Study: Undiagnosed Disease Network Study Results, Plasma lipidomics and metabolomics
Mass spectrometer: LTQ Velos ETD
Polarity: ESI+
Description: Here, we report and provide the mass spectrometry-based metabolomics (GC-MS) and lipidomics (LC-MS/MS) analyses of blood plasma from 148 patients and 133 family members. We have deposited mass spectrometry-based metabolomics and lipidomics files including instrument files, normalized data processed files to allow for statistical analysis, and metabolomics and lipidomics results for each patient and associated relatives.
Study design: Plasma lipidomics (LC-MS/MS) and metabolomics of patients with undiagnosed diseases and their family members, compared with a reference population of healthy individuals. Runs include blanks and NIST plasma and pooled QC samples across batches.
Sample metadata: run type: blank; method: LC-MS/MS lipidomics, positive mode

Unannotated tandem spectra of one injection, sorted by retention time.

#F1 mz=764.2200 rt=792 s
280.9803	33
283.0164	18
355.0810	24
356.0703	19
357.1313	19
371.1695	16
372.0892	15
429.1337	30
430.0402	21
431.0739	53
503.1648	43
504.0911	18
505.0549	100
727.1977	18

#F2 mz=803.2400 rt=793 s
413.3279	100
605.5494	34
617.5131	22
689.2992	27
705.7195	15
716.7218	15
735.5805	20
742.4586	21
743.5834	15
745.2059	17
750.5061	27
767.3585	38
784.6656	78
785.4928	54

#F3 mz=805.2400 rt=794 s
591.3231	22
619.4669	19
620.4608	29
672.2290	18
716.5468	22
737.4508	35
742.4605	19
744.6531	31
745.6061	22
746.6148	38
747.5840	27
769.4431	68
786.6351	49
787.7527	100

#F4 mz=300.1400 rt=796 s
106.1210	10
114.1032	17
125.0173	4
135.9543	13
140.1141	16
163.0528	11
181.0101	9
183.0183	9
196.1559	33
218.0346	13
229.1770	6
259.7609	18
282.3519	54
283.3050	100

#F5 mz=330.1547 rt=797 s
124.0236	7
145.1207	8
185.9598	42
207.0829	100
268.2836	30
269.2856	14
270.0636	10
271.1806	7
272.1688	7
295.1801	10
302.8574	9
311.2735	8
312.2529	13
313.0952	22

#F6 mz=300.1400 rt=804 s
127.0175	8
131.0242	17
141.0473	11
155.1083	14
168.0523	19
191.1235	8
208.1815	9
236.1091	8
242.2862	14
258.0200	40
268.3176	40
276.9217	13
282.3105	91
283.2940	100

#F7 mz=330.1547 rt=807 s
137.0625	8
145.0444	7
185.9174	44
197.0181	6
207.0026	100
258.0992	6
268.2164	27
269.1755	12
270.1162	10
272.0591	9
295.1189	7
302.8820	6
312.2003	16
313.0750	18

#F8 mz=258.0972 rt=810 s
132.1774	6
135.0444	9
152.0198	7
158.1140	9
165.0210	6
190.0147	16
199.0651	58
199.9742	9
215.2106	8
217.1796	6
239.1224	11
240.1526	39
241.2224	100
243.0064	14

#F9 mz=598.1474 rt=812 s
164.9222	8
223.0644	16
255.2297	13
281.0519	19
298.8481	7
299.0645	8
316.8578	100
326.8538	53
342.8803	8
355.0715	13
480.0619	7
509.0511	15
521.9177	14
551.0098	9

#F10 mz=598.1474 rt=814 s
281.0277	65
283.1177	12
297.1327	38
299.0645	22
341.0326	35
355.1563	28
357.1024	13
358.9887	13
371.1694	9
475.0492	10
563.1392	34
579.2080	54
580.5237	60
581.2125	100

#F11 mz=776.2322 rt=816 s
149.0449	14
223.0639	21
225.0427	9
266.9993	13
281.0515	34
285.0098	27
299.0619	24
341.0177	31
355.0702	100
359.0288	25
371.1020	6
415.0363	6
429.0888	13

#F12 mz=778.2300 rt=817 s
149.0450	28
223.0641	34
281.0513	41
282.0515	17
283.0492	21
285.0099	37
299.0616	29
341.0175	33
343.0160	28
355.0703	100
356.0707	51
357.0678	87
359.0292	27
361.0267	25

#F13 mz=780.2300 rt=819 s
282.9826	24
357.0795	18
373.0487	19
374.0799	10
430.0658	13
431.0464	23
432.1633	11
433.0287	13
447.0454	15
504.1595	11
505.0728	32
506.0295	18
507.0318	25
744.9809	100

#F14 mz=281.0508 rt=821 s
97.1236	20
123.0391	18
148.9436	13
150.9472	11
205.0502	17
206.0861	20
207.0792	30
230.8805	14
240.0497	13
245.2153	33
250.8960	11
262.9957	100
265.1244	12
267.0292	38

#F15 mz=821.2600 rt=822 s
251.0157	12
327.0535	13
355.0502	19
375.6600	53
377.0428	21
414.8943	11
429.2296	20
432.1309	18
488.9692	44
616.3449	12
733.9144	16
762.4382	15
804.9934	100
806.4665	20

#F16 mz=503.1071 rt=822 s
147.0657	25
149.0449	100
167.0555	17
221.0844	26
239.0953	8
281.0512	98
299.0617	71
326.9657	26
341.0177	20
344.9767	37
359.0287	18
415.0370	39

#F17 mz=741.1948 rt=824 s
280.9281	100
298.9830	60
379.3639	17
429.1091	72
445.3845	31
459.1529	18
477.3674	17
503.0014	96
633.1687	25
643.4653	37
680.1997	30
681.1159	24
723.2881	23
724.6631	45

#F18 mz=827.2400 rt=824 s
267.0173	9
306.1143	9
329.6880	12
355.0563	19
431.0313	10
445.2183	14
447.0455	9
502.8887	14
604.0101	9
789.0222	8
789.9799	19
791.5651	10
800.1246	9
810.9575	100

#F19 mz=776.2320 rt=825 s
149.0448	12
223.0639	21
225.0435	8
266.9993	9
281.0513	29
285.0097	25
299.0619	25
341.0179	35
355.0703	100
359.0292	24
371.1002	5
415.0381	5
429.0886	10

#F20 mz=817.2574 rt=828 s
299.0097	5
321.7125	24
373.1986	27
559.3760	32
595.0627	100
783.5530	35
801.0495	51

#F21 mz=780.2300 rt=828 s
282.0716	25
283.0394	22
357.2046	19
373.1289	30
431.0876	22
432.1310	17
447.0752	26
449.0176	17
504.1628	13
505.1682	43
506.0455	21
507.0818	44
744.4621	35
745.1401	100

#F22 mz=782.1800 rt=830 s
282.9945	17
358.9959	16
371.2595	18
375.0150	16
430.9363	13
432.1367	24
433.0135	27
448.0975	16
449.1093	17
506.0593	19
507.0146	44
508.1956	22
509.0250	17
747.0696	100

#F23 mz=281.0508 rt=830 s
135.1040	7
137.1360	9
139.0900	10
150.0674	8
151.1101	12
169.0535	8
203.2592	7
205.1576	31
207.0945	56
217.1765	7
235.2379	21
245.2296	20
263.2400	100
263.9690	10

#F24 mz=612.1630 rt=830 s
207.0321	5
223.0638	54
225.0429	16
281.0512	72
285.0099	8
297.0826	10
299.0618	54
355.0701	100

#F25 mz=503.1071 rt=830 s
147.0655	22
149.0448	100
167.0556	11
221.0844	19
239.0946	6
281.0509	95
299.0615	67
326.9663	18
341.0169	17
344.9764	37
359.0280	18
415.0367	51

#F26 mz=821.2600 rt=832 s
371.1176	59
451.1098	38
504.2141	20
525.0912	18
559.2258	47
583.5300	21
598.5701	32
633.1791	12
635.5806	20
655.2253	16
673.2427	16
737.0367	17
783.7648	28
805.2203	100

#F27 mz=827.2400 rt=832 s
429.9504	41
542.4584	58
545.2302	28
581.6152	37
641.5994	36
739.7268	28
752.7007	28
766.9389	25
769.3047	54
791.8396	77
799.7340	26
809.2745	100
810.0663	30
811.0568	42

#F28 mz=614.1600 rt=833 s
223.0637	66
224.0637	18
225.0582	32
227.0395	9
281.0513	67
282.0516	31
283.0483	55
285.0096	12
299.0611	50
300.0622	22
301.0592	46
355.0700	64
356.0703	41
357.0674	100

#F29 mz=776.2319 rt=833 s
149.0449	15
223.0636	23
225.0430	10
266.9978	11
281.0511	34
285.0092	24
299.0616	27
341.0176	34
355.0697	100
359.0287	28
371.1020	6
429.0894	11

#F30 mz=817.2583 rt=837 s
280.7506	14
386.2383	14
429.1813	13
477.1449	17
483.3280	25
575.4973	29
713.6110	18
743.5505	42
756.6345	25
757.7805	14
786.9047	14
798.6415	46
799.5016	100
800.5519	26
